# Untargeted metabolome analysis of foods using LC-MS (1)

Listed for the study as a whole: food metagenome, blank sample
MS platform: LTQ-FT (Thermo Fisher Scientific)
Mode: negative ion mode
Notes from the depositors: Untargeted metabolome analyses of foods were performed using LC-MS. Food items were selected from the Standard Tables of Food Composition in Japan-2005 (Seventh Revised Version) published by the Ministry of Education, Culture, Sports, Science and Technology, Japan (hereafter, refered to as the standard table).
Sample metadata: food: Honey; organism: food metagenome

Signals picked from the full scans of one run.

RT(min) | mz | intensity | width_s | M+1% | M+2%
17.07 | 325.111 | 6.7e3 | 44 | - | -
17.07 | 497.145 | 6.4e3 | 21 | - | -
17.07 | 1112.166 | 5.9e3 | 16 | - | -
17.11 | 369.094 | 3.5e4 | 15 | - | -
17.11 | 400.114 | 1.2e4 | 71 | - | -
17.11 | 393.100 | 1.2e4 | 24 | - | -
17.11 | 221.066 | 9.1e3 | 26 | - | -
17.15 | 954.991 | 8.6e3 | 24 | - | -
17.15 | 387.103 | 6.1e3 | 15 | - | -
17.18 | 368.281 | 9.7e3 | 24 | - | -
17.18 | 842.103 | 8.0e3 | 52 | - | -
17.18 | 435.110 | 7.3e3 | 16 | - | -
17.18 | 898.171 | 6.1e3 | 15 | - | -
17.21 | 613.788 | 3.9e4 | 12 | - | -
17.21 | 394.575 | 1.3e4 | 17 | - | -
17.21 | 520.084 | 7.7e3 | 26 | - | -
17.21 | 563.389 | 6.3e3 | 18 | - | -
17.28 | 161.045 | 1.6e4 | 16 | - | -
17.28 | 1359.396 | 1.5e4 | 20 | - | -
17.28 | 267.070 | 1.5e4 | 36 | - | -
17.32 | 424.946 | 2.4e4 | 16 | - | -
17.32 | 601.131 | 1.1e4 | 47 | - | -
17.32 | 233.065 | 7.0e3 | 26 | - | -
17.32 | 473.146 | 6.1e3 | 45 | - | -
17.35 | 552.428 | 3.1e4 | 20 | - | -
17.35 | 1380.992 | 2.3e4 | 18 | - | -
17.35 | 752.552 | 7.5e3 | 24 | - | -
17.38 | 369.093 | 3.1e4 | 16 | - | -
17.38 | 789.194 | 2.7e4 | 12 | - | -
17.38 | 613.836 | 2.2e4 | 14 | - | -
17.38 | 552.454 | 1.5e4 | 12 | - | -
17.38 | 920.720 | 1.3e4 | 10 | - | -
17.38 | 424.963 | 1.2e4 | 10 | - | -
17.38 | 263.076 | 1.2e4 | 18 | - | -
17.38 | 431.100 | 8.4e3 | 22 | - | -
17.38 | 334.083 | 8.3e3 | 42 | - | -
17.38 | 293.085 | 8.2e3 | 30 | - | -
17.41 | 690.547 | 3.4e4 | 14 | - | -
17.41 | 547.145 | 1.9e4 | 49 | - | -
17.41 | 352.094 | 1.7e4 | 57 | - | -
17.41 | 227.064 | 1.2e4 | 57 | - | -
17.41 | 963.524 | 9.8e3 | 72 | - | -
17.41 | 449.377 | 9.2e3 | 91 | - | -
17.41 | 265.055 | 8.6e3 | 18 | - | -
17.41 | 517.590 | 7.8e3 | 117 | - | -
17.41 | 844.079 | 7.8e3 | 42 | - | -
17.41 | 558.579 | 6.3e3 | 14 | - | -
17.45 | 460.359 | 1.8e4 | 16 | - | -
17.45 | 502.208 | 1.3e4 | 32 | - | -
17.48 | 424.950 | 2.1e4 | 37 | - | -
17.48 | 303.070 | 1.0e4 | 51 | - | -
17.48 | 370.098 | 6.1e3 | 47 | - | -
17.48 | 327.091 | 6.0e3 | 71 | - | -
17.52 | 1313.392 | 1.5e4 | 47 | 55 | -
17.52 | 359.072 | 7.9e3 | 25 | - | -
17.55 | 613.818 | 4.1e4 | 16 | - | -
17.55 | 690.540 | 4.1e4 | 16 | - | -
17.55 | 552.438 | 2.8e4 | 18 | - | -
17.55 | 502.217 | 1.4e4 | 20 | - | -
17.59 | 424.956 | 2.4e4 | 20 | - | -
17.59 | 460.366 | 1.8e4 | 24 | - | -
17.59 | 1104.832 | 1.4e4 | 29 | - | -
17.59 | 207.050 | 1.2e4 | 67 | - | -
17.62 | 377.082 | 2.2e4 | 87 | - | -
17.62 | 552.420 | 2.0e4 | 27 | - | -
17.62 | 253.055 | 8.3e3 | 12 | - | -
17.65 | 690.526 | 3.6e4 | 22 | - | -
17.65 | 394.594 | 2.3e4 | 34 | - | -
17.65 | 424.946 | 1.8e4 | 10 | - | -
17.65 | 516.722 | 6.0e3 | 25 | - | -
17.69 | 441.029 | 1.2e4 | 14 | - | -
17.69 | 953.604 | 7.1e3 | 23 | - | -
17.69 | 279.070 | 6.8e3 | 31 | - | -
17.72 | 369.094 | 3.0e4 | 18 | - | -
17.72 | 549.145 | 1.0e4 | 12 | - | -
17.72 | 613.775 | 8.7e3 | 12 | - | -
17.72 | 371.116 | 8.5e3 | 18 | - | -
17.72 | 954.989 | 7.4e3 | 25 | - | -
17.72 | 690.490 | 7.4e3 | 16 | - | -
17.72 | 552.400 | 7.4e3 | 14 | - | -
17.72 | 319.064 | 7.1e3 | 66 | - | -
17.75 | 223.045 | 1.1e4 | 25 | - | -
17.75 | 372.108 | 8.7e3 | 27 | - | -
17.75 | 368.089 | 7.2e3 | 14 | - | -
17.79 | 251.076 | 9.0e3 | 14 | - | -
17.82 | 1380.996 | 2.0e4 | 35 | - | -
17.82 | 502.212 | 1.5e4 | 33 | - | -
17.82 | 180.059 | 1.3e4 | 43 | - | -
17.82 | 368.293 | 9.6e3 | 39 | - | -
17.82 | 450.786 | 7.6e3 | 84 | - | -
17.82 | 520.085 | 6.3e3 | 44 | - | -
17.86 | 552.428 | 2.6e4 | 18 | - | -
17.86 | 789.161 | 2.4e4 | 12 | - | -
17.86 | 161.044 | 1.7e4 | 74 | - | -
17.89 | 1104.809 | 1.5e4 | 35 | - | -
17.93 | 399.111 | 4.7e4 | 48 | - | -
17.93 | 226.064 | 3.6e4 | 36 | - | -
17.93 | 690.541 | 3.3e4 | 17 | - | -
17.93 | 255.071 | 1.8e4 | 70 | - | -
17.93 | 223.045 | 9.2e3 | 29 | - | -
17.93 | 365.069 | 6.0e3 | 126 | - | -
17.96 | 789.187 | 2.3e4 | 14 | - | -
17.96 | 398.098 | 1.8e4 | 60 | - | -
17.96 | 424.955 | 1.7e4 | 14 | - | -
17.96 | 253.055 | 7.5e3 | 38 | - | -
18.00 | 263.076 | 1.1e4 | 48 | - | -
18.03 | 287.075 | 9.5e3 | 70 | - | -
18.03 | 1035.302 | 7.8e3 | 59 | - | -
18.06 | 690.509 | 3.7e4 | 10 | - | -
18.06 | 613.789 | 3.5e4 | 10 | - | -
18.06 | 369.094 | 2.4e4 | 21 | 20 | -
18.06 | 552.414 | 2.3e4 | 8 | - | -
18.06 | 424.936 | 1.8e4 | 53 | - | -
18.06 | 394.586 | 1.7e4 | 12 | - | -
18.06 | 502.197 | 1.4e4 | 8 | - | -
18.06 | 460.349 | 1.3e4 | 35 | - | -
18.06 | 579.171 | 9.1e3 | 50 | - | -
18.06 | 368.279 | 7.6e3 | 8 | - | -
18.10 | 281.086 | 1.0e4 | 33 | - | -
18.10 | 389.115 | 6.6e3 | 33 | - | -
18.10 | 713.214 | 6.2e3 | 25 | - | -
18.10 | 432.139 | 6.2e3 | 16 | - | -
18.10 | 898.171 | 6.0e3 | 18 | - | -
18.17 | 613.824 | 9.5e3 | 12 | - | -
18.20 | 750.982 | 6.7e3 | 42 | - | -
18.23 | 394.574 | 1.7e4 | 23 | - | -
18.27 | 368.272 | 7.5e3 | 25 | - | -
18.31 | 424.931 | 1.6e4 | 25 | - | -
18.34 | 369.094 | 2.2e4 | 15 | - | -
18.34 | 920.640 | 1.3e4 | 31 | - | -
18.34 | 207.050 | 1.0e4 | 35 | - | -
18.38 | 431.100 | 7.4e3 | 68 | - | -
18.42 | 552.397 | 2.0e4 | 21 | - | -
18.42 | 424.924 | 1.9e4 | 43 | - | -
18.42 | 251.076 | 1.6e4 | 39 | - | -
18.45 | 613.767 | 2.7e4 | 15 | - | -
18.45 | 789.127 | 2.4e4 | 27 | - | -
18.45 | 394.570 | 1.7e4 | 10 | - | -
18.45 | 368.266 | 7.1e3 | 15 | - | -
18.48 | 253.055 | 7.6e3 | 35 | - | -
18.52 | 922.272 | 8.5e3 | 19 | - | -
18.52 | 223.045 | 8.5e3 | 47 | - | -
18.52 | 601.130 | 8.3e3 | 29 | - | -
18.52 | 945.275 | 7.9e3 | 35 | 66 | -
18.52 | 371.116 | 6.4e3 | 70 | - | -
18.55 | 369.094 | 2.1e4 | 30 | - | -
18.55 | 394.584 | 1.7e4 | 43 | - | -
18.55 | 1380.964 | 1.5e4 | 16 | - | -
18.55 | 1104.789 | 1.1e4 | 16 | - | -
18.59 | 690.503 | 2.6e4 | 10 | - | -
18.59 | 920.665 | 1.1e4 | 16 | - | -
18.62 | 353.070 | 4.5e4 | 10 | - | -
18.62 | 677.204 | 3.4e4 | 12 | 30 | -
18.62 | 515.156 | 2.5e4 | 10 | - | -
18.62 | 335.096 | 2.2e4 | 10 | - | -
18.62 | 443.136 | 1.2e4 | 80 | - | -
18.65 | 755.234 | 1.5e4 | 14 | - | -
18.65 | 839.252 | 1.2e4 | 6 | - | -
18.65 | 393.100 | 1.0e4 | 16 | - | -
18.65 | 457.115 | 8.7e3 | 24 | - | -
18.65 | 460.134 | 7.1e3 | 22 | - | -
18.68 | 690.521 | 3.5e4 | 57 | - | -
18.68 | 857.226 | 3.0e4 | 8 | - | -
18.68 | 552.420 | 2.3e4 | 14 | - | -
18.68 | 395.116 | 2.0e4 | 12 | - | -
18.68 | 424.941 | 1.7e4 | 50 | - | -
18.68 | 394.589 | 1.6e4 | 34 | - | -
18.68 | 691.183 | 1.4e4 | 14 | - | -
18.68 | 622.182 | 1.3e4 | 35 | - | -
18.68 | 455.136 | 1.2e4 | 10 | - | -
18.68 | 497.146 | 1.1e4 | 16 | - | -
18.68 | 619.164 | 8.9e3 | 12 | - | -
18.68 | 613.824 | 6.5e3 | 22 | - | -
18.68 | 520.084 | 6.1e3 | 24 | - | -
18.72 | 290.086 | 4.7e4 | 10 | - | -
18.72 | 452.136 | 4.7e4 | 10 | 13 | -
18.72 | 677.168 | 4.5e4 | 8 | - | -
18.72 | 191.019 | 2.7e4 | 10 | - | -
18.72 | 690.483 | 2.5e4 | 31 | - | -
18.72 | 473.146 | 2.5e4 | 8 | - | -
18.72 | 191.018 | 2.4e4 | 8 | - | -
18.72 | 575.139 | 1.9e4 | 10 | - | -
18.72 | 794.243 | 1.9e4 | 12 | - | -
18.72 | 570.160 | 1.6e4 | 8 | - | -
18.72 | 614.185 | 1.6e4 | 8 | - | -
18.72 | 267.070 | 1.5e4 | 70 | - | -
18.72 | 394.568 | 1.3e4 | 12 | - | -
18.72 | 552.392 | 1.3e4 | 16 | - | -
18.72 | 533.130 | 1.3e4 | 10 | - | -
18.72 | 424.917 | 1.3e4 | 14 | - | -
18.72 | 704.213 | 1.2e4 | 8 | - | -
18.72 | 509.131 | 9.6e3 | 10 | - | -
18.72 | 502.176 | 8.6e3 | 14 | - | -
18.72 | 377.106 | 7.6e3 | 10 | - | -
18.72 | 963.525 | 7.3e3 | 60 | - | -
18.72 | 499.125 | 6.4e3 | 35 | - | -
18.75 | 279.070 | 4.2e4 | 10 | - | -
18.75 | 613.774 | 4.0e4 | 16 | - | -
18.75 | 663.190 | 3.6e4 | 8 | - | -
18.75 | 789.128 | 3.3e4 | 10 | - | -
